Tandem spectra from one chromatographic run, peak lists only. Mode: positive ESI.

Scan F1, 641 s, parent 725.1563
strong (30-100%): 725.154,706.486,685.433,706.150 | medium (10-30%): 686.443,706.815,723.501,723.171,707.160 | weak (0-10%): 687.436,721.485,722.505,117.090,723.581,81.029,186.124,337.092,705.949,721.851,389.254,661.447,583.385,707.474,706.413

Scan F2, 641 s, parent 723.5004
strong (30-100%): 685.440,706.492,721.506,706.165,686.430,87.043 | medium (10-30%): 283.257,723.503,720.483,720.742,387.251,117.095,721.583,573.384,687.436,284.260,663.442,706.830 | weak (0-10%): 371.236,721.458,389.253,720.007,542.901,603.932,707.157,587.557

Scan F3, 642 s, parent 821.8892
strong (30-100%): 821.889 | medium (10-30%): 819.909,820.237,87.044,706.823,818.602,706.148,818.895 | weak (0-10%): 101.069,819.577,819.854,769.892,726.181,819.805,818.081,229.155,337.097,786.548,273.085,802.878,751.107,394.249,88.017,295.866,505.330,797.537,272.163,819.652,191.103,354.219,685.428,752.532,764.716

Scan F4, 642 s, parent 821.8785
strong (30-100%): 821.882,820.240 | medium (10-30%): 819.888,87.041,818.571,685.434,706.487,818.245,820.310,583.404,803.217 | weak (0-10%): 99.083,226.951,203.134,777.955,818.890,164.921,296.189,296.254,656.542,802.052,274.863,817.480,818.792,819.544,337.102,766.092,803.555,819.608,363.906,419.277,707.895

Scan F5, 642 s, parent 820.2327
strong (30-100%): 816.075,816.558,87.043,706.161,81.030,818.572,817.578,706.483,817.049 | medium (10-30%): 203.121,816.647,337.099,187.031,817.901,707.156,619.402,399.232,759.240,257.158,497.319,710.051,817.427,283.261,433.290,650.238,714.983,791.524,743.000

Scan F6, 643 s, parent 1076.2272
strong (30-100%): 1076.229 | medium (10-30%): 1073.751,1048.231,1047.734 | weak (0-10%): 1073.264,1074.258,1048.705,81.028,1052.741,1074.708,87.042,175.135,1014.949,732.910,860.935,1054.236,324.033,1053.276,533.338,899.939,1049.849,1053.737,132.980,969.694,345.719,621.419,758.013,1054.745,1059.256,1072.871,1073.366,203.130,933.658,1023.701,1067.068,205.984

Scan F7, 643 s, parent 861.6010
strong (30-100%): 861.604 | medium (10-30%): 859.615,859.280,859.954 | weak (0-10%): 858.967,438.292,853.584,409.275,795.544,467.315,496.327,858.586,505.332,380.254,853.628,582.880,563.390,117.092,101.093,81.031,612.924,87.043,860.077,758.042,858.728,438.793,554.366,707.484,859.464,857.702

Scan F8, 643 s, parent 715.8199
strong (30-100%): 715.813 | medium (10-30%): 233.175,713.833,712.135,712.478,87.043,337.109,712.566,229.139,714.164,554.376,401.238,329.190,200.125,437.277,713.355 | weak (0-10%): 677.438,174.875,540.861,117.089,712.984,408.259,661.446,713.489,215.145,524.353,683.448,213.162,305.818,398.287,707.456

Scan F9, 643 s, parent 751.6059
strong (30-100%): 751.601,749.850,748.489,706.810,706.486,749.516 | medium (10-30%): 186.124,725.483,749.603,725.828,233.172,309.281,706.149,749.460,725.160,748.839,726.158,365.138,749.005,748.933,445.300 | weak (0-10%): 436.218,682.485,371.244,389.271,101.095,202.907,215.145,467.249,560.207,611.325,747.481

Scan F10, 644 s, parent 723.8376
strong (30-100%): 685.439,706.146,721.501,723.836,686.433,87.043 | medium (10-30%): 706.817,721.844,621.414,721.000,283.260,99.079,447.296,117.088,687.438,720.630,545.375 | weak (0-10%): 305.873,229.149,721.583,285.851,331.214,553.368,720.491,525.346,233.173,563.378

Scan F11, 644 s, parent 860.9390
strong (30-100%): 860.928 | medium (10-30%): 859.280,857.646,858.629 | weak (0-10%): 438.290,117.091,853.594,99.081,447.296,670.467,467.314,525.351,496.346,859.098,857.574,795.538,389.252,438.794,497.834,612.411,641.420,853.946,554.872,699.969,854.605,857.189,448.296,858.277

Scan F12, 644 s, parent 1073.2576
strong (30-100%): 1073.249,87.045,1053.214 | medium (10-30%): 1047.743,1054.211,352.906,1069.196,969.686,865.595,261.173,1053.722,1071.302,778.578,909.597,259.037,851.569,997.651,490.331,1071.265,158.966,503.338,1052.738,117.088,314.209,559.356,640.956,795.532,836.607,677.432,1007.090,389.238,912.658,939.219,1047.692,1052.690

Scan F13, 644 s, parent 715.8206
strong (30-100%): 715.817,101.094,714.167,713.583,227.806,115.071,283.265 | medium (10-30%): 712.481,186.126,360.771,468.308,117.089,713.766,365.137,403.247,553.378,400.760,325.236,708.505,712.579,555.390,87.043,431.292,661.463,669.951,336.003,582.378,292.176,305.874,409.274,611.415,713.464

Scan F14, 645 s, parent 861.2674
strong (30-100%): 861.262 | medium (10-30%): 859.608,859.270 | weak (0-10%): 641.430,467.311,858.644,157.124,351.218,389.249,403.268,706.141,857.671,409.265,496.327,854.584,117.091,859.090,506.349,853.601,87.041,738.520,408.311,858.683,725.483,306.215,737.493,857.567,858.106,858.951,514.365,699.974,782.306,796.555,851.941,857.971

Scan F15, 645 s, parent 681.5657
strong (30-100%): 365.135,337.104 | medium (10-30%): 681.567,366.137,338.105 | weak (0-10%): 678.413,663.447,607.389,664.454,367.145,679.385,117.089,679.458,439.209,679.506

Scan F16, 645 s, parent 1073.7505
strong (30-100%): 1073.756,87.043,1053.242,1071.266,1069.700,203.121 | medium (10-30%): 1053.726,1052.727,115.074,1054.231,1070.762,184.900,200.127,563.370,1040.212,710.920,99.079,564.378,359.195,530.863,853.582,997.672,509.826,1030.247,1071.803,1031.222,1070.221,543.850,431.758,101.095,1000.674,1030.739,416.231,1026.939

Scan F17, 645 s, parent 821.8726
strong (30-100%): 821.884,820.245 | medium (10-30%): 819.896,819.582,685.443,87.041,818.582 | weak (0-10%): 706.835,706.804,81.031,587.551,724.814,818.921,676.115,819.502,337.104,427.299,818.240,819.266,475.284,706.120,819.835,515.327,134.914,276.840,725.116,816.926,817.203,756.606

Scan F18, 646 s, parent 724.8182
strong (30-100%): 724.823,685.432 | medium (10-30%): 723.168,686.439,706.152,87.042 | weak (0-10%): 117.089,229.144,706.817,706.490,157.124,679.458,175.133,554.373,721.503,661.452,81.030,233.175,496.326,380.251,722.500,685.373,722.179

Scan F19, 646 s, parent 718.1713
strong (30-100%): 715.814,716.153,715.475,715.567 | medium (10-30%): 87.042,186.126,495.328,389.255,716.492,258.160,283.261,403.240,679.446,520.389,115.074,621.411,117.088,203.125 | weak (0-10%): 248.163,206.135,715.693,81.025,175.131,641.447,714.817,342.220,287.181,409.276,88.048,108.091,267.184,612.926

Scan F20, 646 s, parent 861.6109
strong (30-100%): 861.601,859.618 | medium (10-30%): 859.949,859.284 | weak (0-10%): 447.289,554.368,157.122,853.937,612.392,859.132,679.456,233.171,117.093,409.261,496.835,115.073,858.675,857.714,858.614,603.415,344.903,737.431,737.501,796.555,554.862,858.574,857.581,438.287,583.394,857.656,400.786,460.986,467.320,803.575,857.972,400.266

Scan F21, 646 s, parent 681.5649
strong (30-100%): 365.136,337.106 | medium (10-30%): 681.564,366.139 | weak (0-10%): 338.106,679.455,678.410,663.464,551.323

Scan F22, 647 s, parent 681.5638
strong (30-100%): 365.137,681.561 | medium (10-30%): 337.104,366.138 | weak (0-10%): 338.110,678.416,679.461,679.412,551.321,439.205,607.397

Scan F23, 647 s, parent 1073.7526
strong (30-100%): 1073.759,87.044,203.124,1052.718 | medium (10-30%): 1053.711,737.498,261.170,706.486,1071.279,1055.212,969.683,1053.208,1070.772,1071.232,986.530,882.580,252.776,1054.768,233.166,368.248,458.329,505.336,1046.511,939.623,390.256,487.322,853.584,1051.956,820.491,913.576,896.693

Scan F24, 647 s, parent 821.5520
strong (30-100%): 821.560,87.044 | medium (10-30%): 818.558,819.898,706.485,706.147,817.570 | weak (0-10%): 819.241,818.914,654.391,758.178,684.460,362.266,510.308,81.029,157.109,815.301,488.322,818.225,452.286,483.314,818.092,806.580,815.586,819.472,818.463,591.366,394.241,486.263,802.954,819.582,800.523

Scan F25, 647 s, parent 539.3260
strong (30-100%): 282.280,142.936,283.285,299.309 | medium (10-30%): 537.529,536.605,537.243,281.305,304.988,537.603 | weak (0-10%): 496.985,143.941,386.316,290.953,439.415,197.075,281.268,200.952,484.918,499.274,256.258,284.284,115.964,267.229,216.946,228.946,413.266,494.467,85.105,124.112,277.093,521.353,467.422,537.335,468.957

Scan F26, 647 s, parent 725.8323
strong (30-100%): 725.833 | medium (10-30%): 685.438,723.498,723.843,724.180,723.168,686.442 | weak (0-10%): 706.149,706.826,87.042,117.089,325.216,706.486,81.031,621.417,229.142,380.245,175.136,99.079,363.912,306.202,723.589,215.148,258.165,186.126,718.177,247.827,115.075,718.505,447.292

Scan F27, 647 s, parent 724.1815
strong (30-100%): 685.436,686.438,724.178,87.043 | medium (10-30%): 325.217,721.510,283.261,175.129,545.376,721.855,186.124,447.298,267.177,117.088,563.368,437.281,389.245,554.369,679.457,197.112,467.310,466.805,706.152

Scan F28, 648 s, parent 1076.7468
strong (30-100%): 1076.746 | weak (0-10%): 1073.258,1074.270,1074.783,87.042,1073.762,1052.704,117.089,737.510,1048.240,1053.227,1047.724,911.625,115.073,200.124,1074.675,99.079,157.119,1055.118,427.263,1074.924,995.217,505.326,621.407,233.174,999.713,1018.192,1053.765,1075.186,506.350,591.362,215.142,1066.302,724.814,807.552,989.395

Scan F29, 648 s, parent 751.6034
strong (30-100%): 751.603 | medium (10-30%): 749.838,725.828,725.496,726.157,749.509,748.510,726.859,748.845 | weak (0-10%): 725.165,706.822,117.091,737.499,748.993,510.352,87.041,619.423,749.982,725.715,309.283,747.488,370.237,724.750,726.499,728.240,99.081,733.978,247.831,614.353,726.259,389.244,687.158,226.951,395.015

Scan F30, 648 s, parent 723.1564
strong (30-100%): 685.441,686.438,723.159,87.042,215.147,719.493,505.328,117.090,283.261,81.030 | medium (10-30%): 244.164,720.498,186.124,525.346,229.141,389.251,447.292,721.500,286.859,583.394,115.076,305.873,718.499,438.287,720.459,101.098,621.409

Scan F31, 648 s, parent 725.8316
strong (30-100%): 725.831 | medium (10-30%): 724.171,685.437,723.836 | weak (0-10%): 686.434,723.499,723.161,706.483,87.041,186.123,157.124,679.464,380.243,325.219,117.089,706.148,438.278,496.326,621.416,363.914,81.030,305.873,313.199,554.372,99.078,383.265,200.121,215.147

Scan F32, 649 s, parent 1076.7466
strong (30-100%): 1076.743 | medium (10-30%): 1074.779,1074.271,1073.750 | weak (0-10%): 1073.250,1047.722,737.496,679.459,853.588,117.090,621.421,1053.212,1074.646,87.042,233.168,1072.306,795.561,1066.269,81.032,1074.478,1074.408,115.077,1053.731,854.601,855.610,157.120,1012.546,1052.720,203.132,591.375,99.082,911.616,917.788,969.657,331.199,829.560

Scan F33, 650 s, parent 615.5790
strong (30-100%): 615.581 | weak (0-10%): 612.921,611.897,612.419,219.056,613.337,283.268,478.857,168.082,141.166,485.316,183.208,588.904,338.097,379.254,90.975,213.131,146.019,164.917,232.096,389.104,575.253,612.360,316.171,453.185,545.412,560.341,589.383,595.392,87.039,283.149,360.925,367.136,488.045,496.834

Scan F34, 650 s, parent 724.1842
strong (30-100%): 685.437,724.182,87.043,363.916 | medium (10-30%): 679.461,686.446,447.292,496.335,306.207,438.291,117.089,467.308,186.125,267.174,721.503,157.122,302.204,331.216,389.250,505.336,175.129,99.081,563.377,233.170,344.904,722.505

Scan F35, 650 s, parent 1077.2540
strong (30-100%): 1077.253 | medium (10-30%): 1075.734,1074.760 | weak (0-10%): 1074.259,1073.747,1075.280,1075.644,795.554,1073.254,563.382,622.414,87.043,229.142,255.166,1052.708,853.577,1048.224,389.249,175.127,737.507,969.669,99.078,106.969,1054.216,1075.574,1047.742,1053.747,1074.502,1075.201,448.294,777.568,677.452,982.419,621.433,725.485,922.682

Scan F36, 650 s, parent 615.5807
strong (30-100%): 615.583 | weak (0-10%): 612.923,612.421,613.338,613.425,203.119,515.336,611.903,527.349,582.864,573.356,613.061,203.074,612.375,550.336,612.341,129.989,481.218,132.988,383.000,515.302,585.390,575.368,612.870,466.964,590.362,613.918,179.062,222.977,545.027,550.992,572.978,600.549,236.242,360.937,487.284

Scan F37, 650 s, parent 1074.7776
strong (30-100%): 1074.775,1073.258,87.044 | medium (10-30%): 795.550,911.642,621.413,679.464,175.132,447.294,505.350,737.495,1052.726,970.695,1071.796,545.371,563.375,117.090,854.558,738.505,990.302,853.584,115.084,186.120,345.209,681.467,506.337,622.420,389.252,1072.299

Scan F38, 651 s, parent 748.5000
strong (30-100%): 725.835,726.171,725.494,745.521,726.833,745.173,744.834,748.503 | medium (10-30%): 309.278,725.783,365.140,676.581,678.581,746.523,726.500,424.292,233.181,726.389,730.181,687.124,746.241,724.808,706.338,723.707,746.856,745.470,430.906,746.651 | weak (0-10%): 285.855,337.098,389.243,725.148

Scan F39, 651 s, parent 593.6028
strong (30-100%): 310.311,593.597 | medium (10-30%): 309.323,590.398,311.315,590.064,327.328,282.281,337.101 | weak (0-10%): 591.479,590.445,590.489,313.323,525.300,532.984,336.304,591.365,87.043,329.339,591.397,577.489,167.067,338.294,366.137,301.227,459.325,227.922,465.226,465.454,590.728,189.009,338.344,164.894,365.126,476.423,310.027

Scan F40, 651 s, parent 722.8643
strong (30-100%): 685.439,117.091,505.339,87.042,621.417,467.311,305.874,175.133,718.172,267.179,525.358,438.288,306.206,81.030,447.290,99.079,680.461,233.174,496.831,247.828,157.123,371.241,719.501,496.328,563.375,286.861,679.464,389.250

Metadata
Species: Homo sapiens
MS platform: maXis
Material: feces
Project: Danone fermentation study
Tags: fecal, fermentation, fermented foods
MassIVE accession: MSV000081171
